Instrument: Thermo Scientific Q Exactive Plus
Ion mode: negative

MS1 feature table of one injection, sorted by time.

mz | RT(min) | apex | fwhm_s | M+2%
115.0401 | 1.96 | 4.6e5 | 10 | -
157.0619 | 1.96 | 8.6e4 | 7 | -
211.0727 | 1.98 | 3.8e5 | 9 | -
245.0669 | 1.99 | 1.0e5 | 7 | -
357.1418 | 2.04 | 8.7e4 | 7 | -
115.0401 | 2.06 | 6.5e5 | 24 | -
202.0724 | 2.06 | 4.2e5 | 7 | -
147.0664 | 2.06 | 4.2e5 | 4 | -
239.0676 | 2.07 | 3.5e5 | 8 | 3
147.0664 | 2.11 | 6.2e5 | 5 | -
237.0884 | 2.11 | 8.9e4 | 7 | -
206.0460 | 2.11 | 7.4e4 | 56 | -
88.9881 | 2.13 | 7.1e5 | 5 | -
117.0194 | 2.13 | 4.7e5 | 6 | -
89.0245 | 2.14 | 8.1e5 | 5 | -
241.8992 | 2.14 | 8.4e4 | 30 | -
173.0821 | 2.17 | 1.8e5 | 8 | -
300.1204 | 2.18 | 1.2e5 | 13 | -
89.0245 | 2.20 | 7.9e5 | 9 | -
179.0386 | 2.20 | 2.6e5 | 7 | 4
291.1024 | 2.20 | 7.7e4 | 7 | -
316.1516 | 2.22 | 9.1e4 | 9 | -
117.0558 | 2.23 | 7.0e5 | 9 | -
88.9881 | 2.23 | 6.8e5 | 12 | -
205.0355 | 2.23 | 3.8e5 | 7 | -
188.0930 | 2.23 | 2.6e5 | 8 | -
87.0452 | 2.23 | 1.8e5 | 7 | -
214.8803 | 2.28 | 1.0e5 | 35 | -
112.9857 | 2.30 | 4.7e5 | 20 | -
579.7260 | 2.32 | 7.8e4 | 8 | -
165.0419 | 2.35 | 8.2e5 | 9 | -
164.0719 | 2.35 | 8.0e5 | 3 | -
88.9881 | 2.39 | 7.4e5 | 7 | -
177.0229 | 2.39 | 1.5e5 | 12 | -
253.0833 | 2.39 | 1.5e5 | 9 | -
88.0040 | 2.39 | 1.2e5 | 154 | -
89.0244 | 2.41 | 8.2e5 | 3 | -
213.1247 | 2.41 | 5.2e5 | 32 | -
218.0130 | 2.42 | 9.2e4 | 7 | -
257.0782 | 2.45 | 1.6e5 | 8 | 10
117.0194 | 2.46 | 3.0e5 | 13 | -
89.0244 | 2.49 | 8.3e5 | 11 | -
316.1515 | 2.50 | 1.1e5 | 8 | -
161.0457 | 2.51 | 6.1e5 | 5 | -
191.0563 | 2.54 | 5.6e5 | 6 | -
270.1098 | 2.60 | 9.4e4 | 11 | -
164.0649 | 2.60 | 7.9e4 | 6 | -
122.0248 | 2.61 | 1.6e5 | 11 | -
406.1621 | 2.63 | 2.8e5 | 7 | -
277.0599 | 2.63 | 1.9e5 | 7 | 30
173.0820 | 2.64 | 1.6e5 | 9 | -
274.0935 | 2.64 | 7.6e4 | 12 | -
355.0760 | 2.64 | 1.0e5 | 10 | -
96.9696 | 2.65 | 1.7e5 | 283 | -
158.0460 | 2.67 | 8.4e4 | 59 | -
389.1679 | 2.67 | 7.6e4 | 8 | -
326.1247 | 2.67 | 1.3e5 | 21 | -
147.0452 | 2.68 | 3.7e5 | 10 | -
254.0672 | 2.68 | 9.3e4 | 9 | -
318.0099 | 2.69 | 1.8e5 | 19 | -
88.9881 | 2.70 | 7.5e5 | 16 | -
429.0755 | 2.70 | 3.0e5 | 10 | 16
117.0194 | 2.70 | 2.9e5 | 90 | -
312.0952 | 2.70 | 2.3e5 | 9 | 7
218.0130 | 2.70 | 1.6e5 | 6 | -
474.0732 | 2.70 | 1.1e5 | 11 | -
437.0834 | 2.70 | 9.6e4 | 10 | -
548.1490 | 2.70 | 7.5e4 | 7 | 24
375.0907 | 2.70 | 1.3e5 | 5 | -
593.1469 | 2.70 | 8.0e4 | 8 | -
232.0593 | 2.71 | 3.5e5 | 13 | -
310.0022 | 2.71 | 3.0e5 | 22 | -
164.0650 | 2.71 | 1.3e5 | 8 | -
308.9944 | 2.71 | 1.2e5 | 20 | -
146.9661 | 2.72 | 3.2e5 | 14 | -
164.0661 | 2.72 | 1.3e5 | 6 | -
129.0194 | 2.75 | 8.5e4 | 12 | -
217.1195 | 2.76 | 5.0e5 | 8 | -
145.0507 | 2.76 | 1.0e5 | 12 | -
209.0569 | 2.78 | 8.3e4 | 10 | -
206.9970 | 2.80 | 1.2e5 | 9 | 5
692.7735 | 2.80 | 8.3e4 | 15 | -
88.9881 | 2.82 | 7.0e5 | 10 | -
144.0667 | 2.82 | 2.5e5 | 13 | -
258.0621 | 2.82 | 1.3e5 | 12 | -
222.0774 | 2.88 | 7.9e4 | 7 | -
213.0883 | 2.90 | 8.6e4 | 11 | -
244.1304 | 2.94 | 2.9e5 | 8 | -
258.1461 | 2.96 | 7.7e4 | 8 | -
158.0823 | 2.98 | 3.8e5 | 8 | -
89.0244 | 2.99 | 8.0e5 | 3 | -
88.9881 | 2.99 | 7.2e5 | 7 | -
201.1247 | 2.99 | 2.4e5 | 8 | -
202.0723 | 2.99 | 1.8e5 | 9 | -
374.1095 | 3.00 | 1.5e5 | 9 | -
89.0244 | 3.03 | 7.8e5 | 11 | -
158.0823 | 3.03 | 5.0e5 | 3 | -
303.1022 | 3.03 | 8.7e4 | 8 | -
88.9881 | 3.06 | 7.4e5 | 9 | -
87.0452 | 3.06 | 2.4e5 | 4 | -
